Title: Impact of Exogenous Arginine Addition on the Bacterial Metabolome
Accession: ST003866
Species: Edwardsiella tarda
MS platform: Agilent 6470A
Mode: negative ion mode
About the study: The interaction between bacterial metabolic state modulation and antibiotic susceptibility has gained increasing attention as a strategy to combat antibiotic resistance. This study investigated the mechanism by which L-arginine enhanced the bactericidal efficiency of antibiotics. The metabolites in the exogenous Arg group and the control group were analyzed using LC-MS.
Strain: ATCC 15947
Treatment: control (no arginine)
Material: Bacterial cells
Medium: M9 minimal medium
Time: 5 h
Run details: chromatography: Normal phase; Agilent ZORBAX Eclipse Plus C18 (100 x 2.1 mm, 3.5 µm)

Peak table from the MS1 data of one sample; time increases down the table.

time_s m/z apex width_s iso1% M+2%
548 534.3191 6.7e6 5 32 -
549 564.3300 1.6e7 5 - -
549 596.3196 1.6e7 5 33 7
549 540.3087 1.4e7 5 38 10
549 584.2985 1.1e7 5 33 -
550 452.2783 9.1e8 5 27 4
550 255.2323 5.9e7 5 18 1
550 489.2223 4.8e7 6 23 4
550 874.5227 2.9e7 4 46 15
550 520.2648 2.3e7 5 26 -
550 592.3237 1.6e7 5 38 -
550 113.0694 1.0e7 5 - -
550 905.5651 8.4e6 3 50 11
550 435.2096 6.8e6 7 29 -
550 577.3264 2.9e8 5 31 5
550 591.3410 1.4e7 5 - -
550 565.3252 1.3e7 10 - -
550 917.5650 1.0e7 7 49 21
551 536.2985 5.4e7 5 28 5
551 112.9842 1.9e7 7 13 -
551 599.3457 7.1e6 5 38 -
552 532.2647 2.7e7 5 24 -
553 594.3045 1.4e8 6 30 7
554 565.2051 1.4e7 8 - -
554 578.3089 1.1e7 6 - -
556 929.5656 3.0e8 5 52 15
556 116.3202 1.5e7 6 - -
556 1394.8493 1.2e7 6 74 -
556 522.2829 1.0e7 8 33 -
556 103.2855 9.4e6 5 - -
556 464.2780 6.3e9 6 22 4
556 116.0694 6.9e7 5 - -
556 421.2632 1.1e7 3 - -
556 465.3123 7.8e6 3 - -
557 267.2326 1.4e8 7 19 2
557 461.3011 1.5e7 2 - -
557 116.0714 6.7e7 4 - -
557 116.0726 2.7e7 2 - -
557 538.3151 8.4e6 5 34 -
558 564.2024 3.9e7 8 - -
558 550.3143 9.3e6 9 - -
558 886.5227 1.2e8 6 49 14
558 464.3274 2.0e7 8 - -
558 943.5804 1.3e7 4 69 14
558 464.1082 1.0e7 6 - -
559 105.3118 1.3e7 2 - -
559 461.2965 7.3e6 2 - -
560 421.2496 1.7e8 7 - -
560 105.3112 1.3e7 8 - -
560 534.3190 1.2e7 4 28 -
561 843.4804 4.6e7 10 48 13
561 105.3090 3.1e7 9 - -
561 564.3299 2.0e7 4 - -
561 917.5650 1.6e7 4 53 18
561 582.3035 7.5e6 8 34 -
561 900.5384 7.2e6 6 49 -
561 421.2098 2.2e7 6 - -
561 421.3918 1.6e7 8 - -
562 478.2935 2.7e8 7 27 5
562 397.2409 3.1e7 5 25 4
562 100.9322 1.7e7 8 - -
562 281.2479 1.3e7 5 22 -
562 452.2781 1.0e9 5 27 4
562 255.2323 2.1e7 5 17 -
562 132.9220 1.7e7 8 - -
562 540.3087 1.7e7 5 31 6
562 113.0695 1.2e7 5 - -
562 905.5649 1.2e7 3 48 15
562 584.2984 1.1e7 6 37 8
563 874.5226 3.1e7 5 45 14
563 536.2985 3.0e7 5 29 -
563 520.2647 2.3e7 5 25 -
564 599.3461 7.9e6 5 37 -
565 115.9194 6.1e7 26 - -
565 421.0682 8.2e6 5 - -
565 489.2227 4.5e7 8 23 5
565 450.2617 7.3e6 15 27 -
567 409.2357 4.6e7 10 - -
567 152.9946 1.7e7 6 3 -
568 917.5175 8.5e6 6 43 -
568 389.2093 6.7e6 7 - -
568 594.3057 2.2e8 10 31 6
568 449.2302 2.1e7 6 25 -
568 563.2593 1.2e7 9 29 7
569 112.9843 3.5e7 11 2 -
571 619.3001 1.2e8 7 32 7
571 647.3305 7.1e6 6 - -
571 566.3096 6.7e6 5 32 -
572 575.3106 2.2e8 7 26 -
572 560.2994 2.1e8 5 29 6
572 483.2723 1.5e8 7 24 5
572 447.2507 4.9e7 5 24 3
572 608.3205 4.8e7 6 30 6
572 592.2891 2.8e7 5 30 -
572 590.2730 2.3e7 5 33 -
572 622.2998 1.8e7 5 31 -
572 591.3053 1.5e7 5 - -
572 463.2461 1.2e7 6 22 -
572 636.3144 1.2e7 6 - -
572 563.3087 1.1e7 5 18 -
